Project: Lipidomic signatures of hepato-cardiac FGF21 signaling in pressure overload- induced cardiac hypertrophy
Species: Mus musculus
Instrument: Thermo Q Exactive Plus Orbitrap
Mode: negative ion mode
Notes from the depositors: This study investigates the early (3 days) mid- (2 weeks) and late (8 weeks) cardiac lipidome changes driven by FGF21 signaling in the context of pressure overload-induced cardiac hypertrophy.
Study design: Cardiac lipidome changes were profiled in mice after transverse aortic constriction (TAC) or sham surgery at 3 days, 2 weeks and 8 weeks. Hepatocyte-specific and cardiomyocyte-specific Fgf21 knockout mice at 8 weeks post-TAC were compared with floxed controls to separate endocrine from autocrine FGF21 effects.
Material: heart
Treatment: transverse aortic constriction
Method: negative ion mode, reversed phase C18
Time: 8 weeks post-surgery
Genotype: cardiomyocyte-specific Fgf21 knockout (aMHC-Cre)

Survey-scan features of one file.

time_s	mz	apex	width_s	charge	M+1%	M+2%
578	617.026	6.1e4	15	-	-	-
578	664.515	5.8e4	3	-	-	-
579	178.858	4.0e5	17	-	-	-
579	177.859	3.5e5	18	-	-	-
579	1027.867	3.3e5	16	-	-	-
579	210.848	2.2e5	6	-	-	-
579	182.861	2.1e5	16	-	-	-
579	179.859	2.0e5	18	-	-	-
579	1141.844	1.5e5	44	-	-	-
579	180.855	1.5e5	5	-	-	-
579	728.402	1.3e5	7	-	-	-
579	709.647	8.6e4	8	-	-	-
579	722.403	6.8e4	7	-	-	-
580	209.849	1.9e5	18	-	-	-
580	904.481	1.5e5	8	1	57	-
580	211.849	1.2e5	16	-	-	-
580	725.402	1.1e5	7	-	-	-
580	214.846	1.0e5	9	-	-	-
580	742.632	6.7e4	15	-	-	-
580	577.032	6.6e4	110	-	-	-
581	264.991	6.7e4	15	-	-	-
581	605.044	6.4e4	13	-	-	-
582	628.553	7.3e4	10	-	-	-
582	565.049	6.9e4	113	-	-	-
582	235.109	6.6e4	18	-	-	-
582	209.004	6.4e4	40	-	-	-
582	1044.858	6.2e4	16	1	70	-
584	953.485	1.2e5	8	1	59	-
584	1261.817	6.2e4	7	-	-	-
584	245.004	6.1e4	37	-	-	-
585	1142.848	1.6e5	43	-	-	-
586	243.953	9.1e4	42	-	-	-
586	230.988	6.4e4	17	-	-	-
590	1235.801	2.1e5	9	1	79	31
591	906.625	2.5e5	22	1	62	21
591	226.909	8.9e4	23	-	-	-
592	359.846	1.0e5	38	-	-	-
592	879.597	1.4e5	37	-	-	-
592	184.863	6.1e4	33	-	-	-
592	341.858	5.9e4	34	-	-	-
593	894.625	2.3e5	14	1	53	-
593	243.906	2.0e5	36	-	-	-
593	212.910	1.2e5	43	-	-	-
593	240.911	9.1e4	35	-	-	-
593	483.009	6.1e4	45	-	-	-
594	341.885	7.3e4	28	-	-	-
594	850.562	7.1e4	42	-	-	-
594	274.896	7.1e4	35	-	-	-
595	219.875	8.8e4	20	-	-	-
595	182.918	6.8e4	22	-	-	-
595	789.566	6.3e4	12	-	-	-
596	216.853	1.7e5	41	-	-	-
596	171.884	1.5e5	22	-	-	-
596	247.892	9.6e4	19	-	-	-
596	197.856	7.3e4	39	-	-	-
598	349.817	8.8e4	22	-	-	-
598	206.972	5.9e4	40	-	-	-
598	313.165	5.8e4	21	-	-	-
599	780.556	3.3e5	13	1	47	16
599	752.562	3.1e5	11	1	51	-
599	217.878	2.4e5	28	-	-	-
599	804.577	1.0e5	25	-	-	-
599	376.836	7.9e4	22	-	-	-
599	762.546	7.1e4	9	1	66	-
600	190.858	6.5e4	29	-	-	-
600	298.867	6.4e4	40	-	-	-
601	200.851	1.4e5	33	-	-	-
601	826.578	7.5e4	8	-	-	-
603	236.842	6.1e4	18	-	-	-
603	814.598	2.3e5	18	1	53	-
603	818.572	1.3e5	25	1	66	-
604	183.916	1.9e5	32	-	-	-
604	227.907	1.6e5	25	-	-	-
604	304.866	1.2e5	36	-	-	-
604	245.816	7.5e4	39	-	-	-
605	248.826	3.9e5	41	-	-	-
605	330.858	3.2e5	39	-	-	-
605	258.901	3.0e5	41	-	-	-
605	335.857	2.7e5	41	-	-	-
605	198.864	1.9e5	41	-	-	-
605	178.858	1.5e5	16	-	-	-
605	202.856	1.2e5	40	-	-	-
605	622.542	7.3e4	6	-	-	-
606	207.878	1.8e5	45	-	-	-
606	301.867	8.3e4	30	-	-	-
607	241.825	7.2e4	39	-	-	-
608	333.857	3.7e5	41	-	-	-
608	840.613	2.4e5	14	1	48	-
608	204.878	1.1e5	49	-	-	-
608	161.912	1.1e5	57	-	-	-
608	259.901	7.9e4	43	-	-	-
608	303.867	6.4e4	32	-	-	-
609	334.856	3.6e5	41	-	-	-
609	332.856	2.0e5	38	-	-	-
609	201.879	1.0e5	32	-	-	-
609	203.877	6.7e4	33	-	-	-
609	849.459	6.2e4	12	-	-	-
609	657.057	6.2e4	25	-	-	-
610	205.877	1.1e5	46	-	-	-
610	940.488	1.1e5	11	-	-	-
